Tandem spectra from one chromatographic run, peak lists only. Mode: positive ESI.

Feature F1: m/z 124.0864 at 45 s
83.0629|90
84.9605|83
95.0493|79
114.0186|93
124.0889|1000

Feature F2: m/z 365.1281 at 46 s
97.9900|587
165.1629|500
168.0686|652
173.0301|1000
177.0101|435
199.0611|500
207.0644|413
220.0231|457
243.0562|391
247.1052|565
249.0074|500
252.0733|435
253.0252|543
256.1004|348
273.9169|370
276.9989|457
297.0680|500
312.9951|457
325.1172|457
326.1599|609
327.8531|391
337.0864|826
339.0628|913
339.2178|391
342.9503|348
343.0392|804

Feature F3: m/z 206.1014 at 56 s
117.0596|22
118.0645|133
130.0639|22
132.0804|48
143.0701|42
144.0810|126
146.0607|563
147.0606|21
159.0927|39
170.0638|36
171.0650|35
177.0112|36
188.0708|1000
189.0742|119
206.0994|22

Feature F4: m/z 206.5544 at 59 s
117.0602|33
118.0657|180
119.0651|31
132.0828|24
141.0592|25
142.0635|33
143.0737|46
144.0791|156
145.0809|26
146.0610|526
147.0603|45
159.0697|23
159.0943|120
160.0968|32
163.0461|21
166.1170|21
170.0608|60
177.9702|27
188.0702|1000
189.0753|96
189.1070|21
194.0422|26

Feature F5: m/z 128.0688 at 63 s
82.0658|493
90.9475|274
99.0159|315
103.9977|411
105.0208|315
111.0442|370
111.0641|356
128.0713|1000

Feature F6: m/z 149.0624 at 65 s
84.0452|81
84.9572|49
104.0080|44
105.0326|347
116.9736|71
135.0354|86
149.0605|1000

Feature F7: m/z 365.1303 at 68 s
86.0954|38
127.1073|77
136.0763|77
140.0674|69
161.0055|42
161.0951|53
177.0098|102
184.8586|40
192.1139|66
209.1142|62
238.7576|44
273.0579|93
292.0183|35
306.8534|42
308.7026|60
308.9531|75
313.0280|49
314.8734|46
317.1789|53
337.2045|95
343.8816|44
365.1347|1000

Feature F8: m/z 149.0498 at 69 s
84.9589|137
105.0355|1000
121.8419|163
132.0139|168
132.1026|137
136.9731|153
137.0262|126

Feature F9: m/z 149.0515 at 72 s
84.0466|318
99.0061|147
105.0355|1000
109.9174|170
117.0271|232
122.0228|178
125.0785|209
132.0041|535
138.0328|225

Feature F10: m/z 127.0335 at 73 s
81.0307|188
84.9602|1000
98.9744|130
102.9692|413
120.9844|312

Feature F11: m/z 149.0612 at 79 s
95.0515|44
105.0344|459
126.9998|67
127.0357|46
130.0945|51
135.0512|69
147.0343|67
149.0587|1000

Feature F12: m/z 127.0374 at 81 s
84.0425|56
84.9594|277
108.0443|65
109.0277|43
120.9843|52
127.0396|1000

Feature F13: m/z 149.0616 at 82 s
78.9952|33
84.9581|26
89.0147|29
105.0328|164
122.0195|39
125.0012|47
130.0417|36
132.0018|44
132.1017|34
146.0303|29
149.0603|1000

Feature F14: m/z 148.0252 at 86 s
95.0516|246
105.0327|1000
121.0257|203
129.0423|229
130.0048|246
130.0786|153
130.9618|237

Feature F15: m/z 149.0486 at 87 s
95.0500|143
105.0338|1000
105.9641|112
106.0371|124
132.0537|112
135.0338|161
137.0024|217
138.0337|199
139.8411|174
145.0011|143
146.9795|124

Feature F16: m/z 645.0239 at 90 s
194.0796|651
247.8896|465
248.0292|698
261.0343|651
283.9593|442
305.2708|814
317.8239|395
337.0948|1000
343.1501|535
346.9805|535
353.0131|651
393.9132|372
403.1362|698
405.7982|767
411.3551|581
431.7288|372
431.8869|535
437.1716|628
445.2313|372
480.1803|372
495.1336|674
510.8673|372
525.7335|465
560.7718|814
561.6546|419
564.9678|395
571.9221|395

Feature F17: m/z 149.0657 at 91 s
99.0037|119
103.0883|228
104.0181|124
105.0335|1000
106.9606|124
119.1119|145
120.9738|150
127.0515|145
129.9823|155
130.9637|129
132.0052|280
138.0572|145

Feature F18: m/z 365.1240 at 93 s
116.0702|490
156.0166|428
171.0501|490
205.0971|367
207.0151|816
279.9645|327
288.8254|347
310.9509|449
315.1234|592
319.1904|327
319.3937|1000
323.9732|449
355.2263|694
363.1211|347

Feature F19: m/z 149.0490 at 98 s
88.9500|145
102.0854|156
104.0087|204
105.0339|1000
122.0186|312
130.0051|129
132.0082|118
137.0113|204

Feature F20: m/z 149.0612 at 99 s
85.0259|32
97.0219|49
97.9922|28
99.0072|49
105.0325|188
130.0065|37
132.0964|47
147.0419|58
149.0592|1000

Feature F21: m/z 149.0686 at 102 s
99.0046|147
105.0335|1000
120.9626|110
122.0182|123
130.0103|209
133.0341|215
135.0405|110
143.0140|160

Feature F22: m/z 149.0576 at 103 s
84.9623|74
104.0084|38
105.0340|228
128.8652|76
130.0866|42
132.0030|48
145.9846|56
149.0599|1000

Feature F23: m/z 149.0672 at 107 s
77.0390|340
78.9906|170
79.0194|258
105.0326|1000
113.9614|122
122.0224|245
130.0132|225
131.9991|143
132.1004|143
134.0238|177

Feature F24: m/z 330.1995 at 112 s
105.0324|51
110.0648|51
124.0890|49
147.0437|40
149.0597|1000
150.0610|36
156.0760|62
159.0805|49
168.9801|43
208.9355|40
211.1501|45
226.9049|30
241.9982|62
255.1423|42
265.0105|30
268.9277|38
274.0686|36
274.1351|43
275.0519|32
291.0236|47
291.1909|51
293.0618|62
296.0567|38
312.1889|30
313.1945|45
314.2072|43

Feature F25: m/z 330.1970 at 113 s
86.1003|47
120.0795|45
124.9924|31
149.0601|1000
150.0396|40
150.0596|50
151.0982|32
164.1192|39
165.0537|42
173.0103|47
177.1283|43
183.0007|39
183.1533|47
194.9021|61
197.1207|64
198.0647|58
211.1430|199
227.0610|35
248.8896|51
253.1462|42
255.1406|37
265.1329|51
283.1550|32
294.1735|47
294.9078|76
303.0833|40
305.0971|55
326.0081|39

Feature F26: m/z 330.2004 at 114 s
86.0950|99
105.0348|48
115.0888|60
140.0322|54
149.0604|1000
150.0621|87
156.0779|280
159.0608|65
171.0116|58
172.9683|67
183.1495|103
195.0348|56
201.1189|52
211.1420|216
212.1439|99
213.1041|56
214.9956|48
225.1128|60
233.0817|67
244.1659|48
257.1064|61
274.1169|58
274.1542|52
276.1753|75
294.0108|56
294.1770|75
299.2650|77
313.2009|58

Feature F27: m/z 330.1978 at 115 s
86.0960|201
87.1005|44
98.0587|99
116.0723|113
149.0594|1000
150.0696|68
156.0758|298
163.0749|48
166.0509|53
167.1548|49
173.1322|48
183.1486|312
195.1143|46
211.1439|172
225.1270|91
257.0597|46
259.1220|57
263.0703|55
264.1196|46
265.1283|46
267.9667|57
273.7326|48
274.1551|148
285.1727|48
288.0755|48
294.1812|99
312.2020|55
330.1983|124

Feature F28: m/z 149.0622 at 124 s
85.0862|20
95.0890|33
105.0328|229
117.0532|23
134.0341|54
134.9904|46
140.9810|32
149.0602|1000

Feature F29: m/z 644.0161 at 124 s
189.1084|39
201.9482|51
207.0430|57
212.0979|49
309.1736|39
323.2211|55
334.9084|49
339.9637|45
346.9564|49
390.9019|43
405.9821|43
411.1804|53
413.0354|49
413.8223|43
427.9836|102
460.0734|55
486.2388|86
487.1604|41
501.6678|49
515.5400|41
539.0268|41
543.0654|49
583.0235|57
622.0176|77
623.0308|47
641.0098|104
642.1983|61
644.0110|1000

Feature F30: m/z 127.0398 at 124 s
83.0843|66
84.9600|601
102.9713|51
108.0353|61
116.9709|51
120.9780|56
127.0394|1000

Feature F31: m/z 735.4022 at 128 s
141.1045|99
169.0962|104
170.0636|67
274.1477|94
342.9014|72
347.1635|75
352.4305|72
365.2201|123
371.1927|583
372.1992|254
389.9408|67
394.0754|86
515.0844|75
525.0002|88
526.5919|70
541.3840|107
568.3131|104
573.3970|86
586.2459|91
593.7557|72
602.0776|70
622.0902|70
626.5249|70
656.9868|83
702.6058|80
706.5657|102
728.7497|94
735.4012|1000

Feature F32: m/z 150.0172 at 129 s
84.0782|369
99.0038|357
105.0316|857
108.9134|298
113.9305|655
117.0141|393
121.0409|345
132.0028|238
137.0277|559
139.0399|393
150.0181|1000

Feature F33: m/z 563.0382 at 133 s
156.0077|93
179.0099|113
271.0419|244
271.9975|124
272.0395|96
291.1153|172
292.0142|110
293.0134|1000
308.0420|103
310.9713|96
311.0332|103
330.8040|110
333.1743|110
337.1164|165
357.0570|93
363.0113|120
365.1399|107
378.0715|107
392.9633|144
399.0767|86
400.0446|158
428.9901|117
453.9372|110
455.9695|103
473.0722|96
533.6038|110
558.2415|93
560.2161|234

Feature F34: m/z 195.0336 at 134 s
74.9312|314
84.9581|186
114.9715|186
121.0296|1000
127.0372|303
133.0858|268
134.9332|349
135.0435|943
150.0862|303
152.9539|314
159.0886|372
168.1057|209
169.9801|314
177.0218|337
178.1140|198
180.1104|256
180.9868|209
181.0595|407
189.0403|186
191.0158|303

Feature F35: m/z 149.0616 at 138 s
81.9526|40
100.0304|43
103.0361|46
105.0335|254
131.9844|40
149.0597|1000

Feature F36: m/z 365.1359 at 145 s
98.9877|80
103.1178|60
110.0709|47
116.0710|42
129.0859|58
158.0916|60
158.9942|67
162.0919|47
177.0837|45
195.1168|69
204.9493|42
212.7622|51
215.0211|56
216.0991|51
244.1110|38
248.0800|47
261.0348|38
284.0961|89
285.1024|85
301.1506|71
320.1451|47
329.0996|42
334.1447|62
339.1670|40
343.0144|62
345.1269|51
363.1762|56
365.1407|1000

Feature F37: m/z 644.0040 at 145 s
143.0877|667
171.1189|750
182.9903|1000
185.0183|611
185.0624|972
202.0885|639
204.0784|694
234.9572|555
243.0940|694
275.0747|694
303.0314|555
324.0534|694
337.0611|778
362.9998|722
399.1167|639
416.1100|722
438.1945|778
439.2437|722
462.0469|778
463.3286|806
492.5863|750
492.8213|611
500.8163|694
539.2379|583
545.9703|889
602.0101|639
621.9965|750
641.0140|750

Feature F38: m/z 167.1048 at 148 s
84.9611|1000
86.9626|58
102.9705|53
105.0700|55
107.0883|60
124.0861|221
143.9985|86
161.9861|149
162.0053|283
167.1047|168

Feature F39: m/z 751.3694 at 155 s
126.0549|267
138.0560|806
159.0148|69
168.0722|176
181.1031|95
186.0793|79
199.1072|85
204.0872|663
205.0904|97
215.1356|75
285.0650|79
366.1359|1000
367.1404|218
368.1435|135
407.2621|69
426.2361|105
509.4865|87
545.2943|200
546.2384|95
546.2968|87
557.2337|73
589.3132|85
589.8192|87
622.0276|83
635.4317|69
670.3318|101
670.8476|105
751.3668|202

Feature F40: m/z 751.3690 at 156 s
126.0558|74
127.0382|42
129.0521|30
138.0542|338
139.0573|30
168.0671|347
171.1162|57
181.0956|56
186.0774|135
187.1446|29
199.1808|30
204.0879|446
205.0859|57
227.1751|29
284.2048|30
312.1928|34
329.1785|33
347.1927|40
366.1402|1000
367.1433|115
426.2348|56
545.2930|274
546.2892|90
547.2977|52
670.3484|42
670.8146|32
671.3464|34
751.3717|78

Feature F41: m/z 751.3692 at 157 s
126.0555|99
135.0069|35
138.0551|298
139.0606|46
144.0673|78
168.0655|248
169.0719|76
181.1009|146
186.0762|126
199.1081|77
204.0875|411
205.0902|40
206.0912|32
227.1763|48
239.1864|40
285.1901|39
312.1912|53
366.1397|1000
367.1390|128
368.1433|37
459.0096|32
545.2914|252
546.2890|75
547.2950|42
638.2988|31
670.3348|82
670.8444|33
751.3707|65

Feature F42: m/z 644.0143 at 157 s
160.9979|58
186.0605|63
211.1548|70
213.1234|118
231.9931|58
232.9241|70
252.0688|77
266.8980|55
274.0952|60
286.1456|70
295.8869|58
328.8218|63
366.1187|55
370.1919|58
377.0336|63
417.3324|87
435.9036|75
436.4827|58
477.5173|77
496.2072|108
542.6661|77
546.2490|70
553.1882|58
602.8652|60
622.0226|58
632.3033|80
641.4949|70
644.0087|1000

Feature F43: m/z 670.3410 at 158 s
126.0562|86
138.0543|219
162.0809|57
168.0657|68
186.0748|74
204.0880|1000
205.0908|74
248.9756|53
285.0567|51
294.1818|102
332.0598|72
356.1380|63
368.1150|65
383.7983|53
416.0979|59
425.2204|53
426.0021|55
426.2372|94
437.4967|65
475.9536|63
477.2136|55
520.0552|53
527.2744|53
533.2509|76
545.2926|155
591.1187|55
608.1068|63
622.0269|168

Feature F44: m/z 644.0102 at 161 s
162.0679|84
173.0090|87
226.0199|81
244.1283|81
289.0132|72
303.1438|72
311.1428|66
312.0024|63
328.1553|84
337.0767|87
346.1870|81
384.8221|66
388.4441|78
395.1818|84
398.9134|69
410.6624|69
429.9276|87
443.0854|75
445.1519|72
510.0222|66
510.1899|78
519.1277|75
532.1492|107
534.1796|90
544.9722|87
551.9937|81
588.9154|72
644.0116|1000

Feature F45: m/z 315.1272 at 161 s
84.0847|27
99.1134|22
105.0341|113
116.0682|27
149.0608|1000
150.0642|134
158.9905|27
175.0281|52
211.0748|20
219.0287|24
263.0785|27
305.1447|21

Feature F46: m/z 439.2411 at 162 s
117.9953|67
129.1398|83
141.0333|63
147.0441|1000
172.1496|74
193.0847|63
204.0484|69
204.1010|472
205.1022|103
218.1161|87
221.1285|69
222.1382|83
235.0756|112
250.0232|60
256.0569|148
274.1891|98
275.1816|172
292.1224|60
292.2023|967
293.2071|201
318.1926|85
324.0983|161
336.8494|60
356.1582|90
393.0374|63
417.0850|87
421.3490|63
439.2422|537

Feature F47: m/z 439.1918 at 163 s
112.1162|96
119.0441|89
138.0008|105
147.0439|1000
190.0142|80
202.0567|96
204.1032|525
218.1062|86
218.9954|111
233.0409|92
249.1509|83
251.1529|115
255.9282|83
256.0678|96
275.0601|96
275.1676|156
276.1674|83
292.2011|471
296.1120|96
299.1236|86
323.9750|89
336.1006|89
358.9142|118
372.7339|121
382.0981|111
400.0773|83
421.2063|92
439.1939|312

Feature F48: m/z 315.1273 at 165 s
86.0979|47
105.0330|138
135.1169|23
147.0464|23
149.0609|1000
149.0959|25
150.0625|142
151.0676|21
153.1231|22
159.0911|28
161.0025|20
186.9235|21
209.9362|25
232.9677|23
243.0091|21
260.1353|29
270.1024|30
277.7919|34
278.8756|25
295.9767|31

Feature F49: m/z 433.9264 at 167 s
86.0910|40
104.9695|39
119.0525|55
127.1227|51
129.1316|45
138.0695|43
145.0783|40
147.0447|1000
156.0804|71
158.9989|42
204.1016|420
214.1592|59
221.1357|58
224.0398|68
245.0707|35
272.0241|50
275.1795|158
275.9945|45
279.0353|43
292.2061|180
300.1307|37
313.0704|88
314.7267|37
350.1390|45
360.7183|42
367.1715|40
399.8140|43
416.1837|37

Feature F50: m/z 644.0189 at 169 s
75.0448|578
83.0337|533
86.0577|867
134.9424|578
173.8293|756
179.0770|533
191.0215|734
213.1316|578
248.9701|578
250.9126|511
273.0549|556
291.0854|756
337.0771|533
337.1091|956
345.1701|578
389.0710|578
411.6669|734
443.2340|533
463.5454|578
478.0862|533
486.9787|533
489.5204|645
504.2074|533
527.9725|667
543.1238|556
560.4723|622
597.4907|600
641.0110|1000

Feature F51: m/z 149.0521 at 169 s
103.0411|367
105.0313|1000
106.0353|383
110.9735|500
122.0211|383
126.1309|483
130.0069|517
130.0840|466
131.9916|333

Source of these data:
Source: Homo sapiens
MS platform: impact
Clinical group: healthy
Material: feces
Time: day 12
Method: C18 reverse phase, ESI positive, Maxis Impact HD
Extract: ethanol-water (9:1)
Title: Malawi Legume Study
Repository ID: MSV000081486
